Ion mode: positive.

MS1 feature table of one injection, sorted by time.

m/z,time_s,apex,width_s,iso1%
996.405,200,9.2e3,3,-
769.790,200,8.2e3,5,-
848.366,200,6.7e3,4,-
846.670,200,6.4e3,4,-
940.520,200,6.1e3,6,-
361.137,200,5.8e3,2,-
714.064,200,5.7e3,3,-
604.632,200,5.6e3,3,-
771.421,200,5.2e3,3,-
942.513,200,4.8e3,3,-
906.373,200,4.5e3,2,-
781.418,200,4.3e3,2,74
769.900,200,3.9e3,2,-
611.976,200,2.1e4,2,97
939.626,200,1.7e4,4,203
705.647,200,1.3e4,3,-
772.695,200,1.1e4,4,-
849.863,200,9.2e3,4,-
848.169,200,8.0e3,4,-
850.062,200,7.4e3,4,-
944.178,200,7.2e3,3,-
651.440,200,6.6e3,3,-
715.849,200,6.5e3,2,-
713.833,200,5.4e3,3,-
848.465,200,5.1e3,4,-
714.177,200,4.0e3,3,-
917.458,200,3.9e3,2,124
624.626,200,3.8e3,2,92
942.291,200,3.8e3,2,-
858.608,201,1.3e4,3,-
858.812,201,1.1e4,2,-
858.009,201,6.0e3,2,-
715.182,201,5.6e3,3,47
866.198,201,4.3e3,2,-
679.857,201,3.9e3,3,-
858.411,201,1.7e4,2,-
715.509,201,1.5e4,2,-
858.209,201,1.4e4,2,-
715.345,201,1.3e4,2,109
859.012,201,6.0e3,2,-
865.995,201,5.1e3,2,-
722.002,201,4.3e3,2,-
689.348,201,4.3e3,2,-
713.725,201,4.1e3,4,-
832.997,201,2.5e4,3,9
240.150,201,1.7e4,3,-
279.092,201,8.8e3,8,22
840.384,201,7.6e3,3,-
840.185,201,5.9e3,2,-
832.596,201,2.8e4,2,24
833.198,201,1.9e4,3,-
694.002,201,1.8e4,2,102
536.280,201,1.4e4,2,58
832.395,201,1.3e4,2,73
694.500,201,1.3e4,2,-
693.831,201,8.7e3,2,-
700.494,201,7.4e3,2,-
840.586,201,7.2e3,2,-
700.327,201,5.7e3,2,101
738.138,201,4.3e3,2,60
840.789,201,4.2e3,2,-
738.396,201,4.0e3,2,-
700.823,201,3.7e3,2,-
594.545,202,5.3e3,2,47
594.294,202,3.9e3,2,109
942.390,202,2.2e4,2,74
641.249,202,1.2e4,2,88
481.188,202,5.7e3,3,-
481.439,202,4.8e3,2,-
279.096,203,8.3e3,4,-
998.934,203,5.8e3,3,-
705.805,203,5.2e3,4,-
628.601,203,5.1e3,2,96
587.830,203,5.1e3,2,150
587.997,203,7.9e3,3,77
999.001,203,5.4e3,3,-
819.437,203,4.2e3,2,48
922.394,204,1.1e4,2,118
998.754,204,9.5e3,3,-
655.957,204,7.6e3,2,-
656.157,204,7.1e3,2,-
830.851,204,7.0e3,4,-
819.942,204,6.8e3,2,-
819.688,204,6.5e3,2,50
726.911,204,4.7e3,2,-
656.352,204,4.5e3,3,-
655.757,204,4.0e3,2,-
830.354,204,2.1e4,4,-
754.967,204,1.6e4,3,-
755.149,204,1.5e4,3,-
830.668,204,1.5e4,3,-
922.505,204,1.3e4,3,-
922.618,204,1.3e4,4,-
998.690,204,1.0e4,3,-
922.840,204,8.8e3,4,-
755.330,204,7.1e3,3,-
755.057,204,1.5e4,3,-
692.215,204,7.3e3,3,-
922.954,204,5.2e3,4,-
272.936,205,7.2e3,8,-
991.501,205,5.3e3,4,-
881.232,205,4.3e3,6,-
940.289,205,4.1e3,3,-
388.192,205,1.5e4,2,47
203.064,206,1.3e4,3,15
806.184,206,4.0e3,2,-
805.390,206,2.8e4,2,-
805.587,206,2.5e4,2,-
805.187,206,2.4e4,2,22
805.784,206,1.5e4,2,-
804.984,206,1.2e4,2,77
812.779,206,6.0e3,2,27
813.174,206,5.9e3,3,-
677.650,206,4.5e3,2,72
257.979,207,4.0e3,10,-
177.954,207,5.4e3,4,-
703.575,207,4.1e3,10,-
231.907,208,5.7e3,2,-
724.854,208,8.8e3,2,67
724.689,208,7.9e3,2,113
869.613,208,7.6e3,3,-
869.422,208,6.7e3,2,-
844.015,209,1.4e4,3,-
869.628,209,7.3e3,3,-
870.018,209,5.2e3,3,-
573.277,209,4.6e3,2,70
843.808,209,1.2e4,3,-
703.509,209,1.1e4,2,73
703.345,209,1.1e4,2,110
304.247,209,8.2e3,2,-
844.609,209,5.7e3,2,-
720.788,209,5.2e3,2,-
703.176,209,4.5e3,3,-
229.139,209,3.9e3,20,-
851.594,209,3.7e3,2,-
844.211,209,1.5e4,2,-
844.409,209,9.2e3,3,-
272.933,209,7.0e3,2,-
843.612,209,6.2e3,2,-
262.073,209,4.1e3,3,-
851.399,209,3.9e3,2,-
721.300,209,3.8e3,2,-
331.210,210,8.0e3,4,17
177.950,211,5.3e3,4,-
241.980,211,2.4e4,2,-
198.940,211,1.6e4,1,12
188.918,211,1.2e4,1,-
318.875,211,9.5e3,2,-
280.096,211,8.1e3,2,-
272.936,211,7.9e3,4,-
98.985,211,4.0e3,3,-
218.974,211,3.7e3,9,-
763.933,212,8.2e3,2,-
171.150,213,2.9e4,2,10
712.044,213,8.8e3,3,131
683.361,213,4.3e3,2,-
847.960,214,2.7e4,2,71
678.373,214,1.9e4,2,-
816.398,214,1.6e4,2,16
847.708,214,1.5e4,2,159
679.174,214,1.2e4,2,-
686.166,214,1.0e4,2,40
686.359,214,8.8e3,3,-
816.196,214,7.2e3,2,70
686.562,214,6.4e3,2,-
857.445,214,5.9e3,2,85
685.962,214,5.4e3,2,-
815.436,214,4.2e3,4,-
853.459,214,4.1e3,3,-
686.757,214,3.9e3,2,-
572.137,214,3.9e3,2,-
815.188,214,3.7e3,3,77
678.971,214,2.2e4,2,-
816.600,214,1.7e4,2,-
816.798,214,1.3e4,2,-
816.999,214,9.4e3,2,-
780.062,214,5.9e3,2,-
177.954,214,5.7e3,37,-
857.695,214,4.9e3,2,-
648.765,214,4.4e3,2,60
779.398,214,8.4e3,2,46
90.526,215,4.5e3,121,-
736.832,216,4.1e3,2,-
706.870,216,3.1e4,2,80
714.854,216,2.9e4,2,69
970.421,216,8.8e3,2,87
725.845,216,8.1e3,2,75
489.555,216,7.0e3,2,66
717.862,216,6.4e3,2,-
771.902,216,6.0e3,3,80
471.580,216,5.7e3,2,100
659.935,216,4.9e3,2,94
613.341,216,2.0e4,2,56
733.831,216,6.1e3,2,94
998.496,216,4.8e3,3,-
998.702,216,4.0e3,3,-
607.555,217,9.6e3,2,39
607.300,217,6.6e3,2,105
236.168,217,4.9e3,6,-
998.300,217,3.8e3,3,-
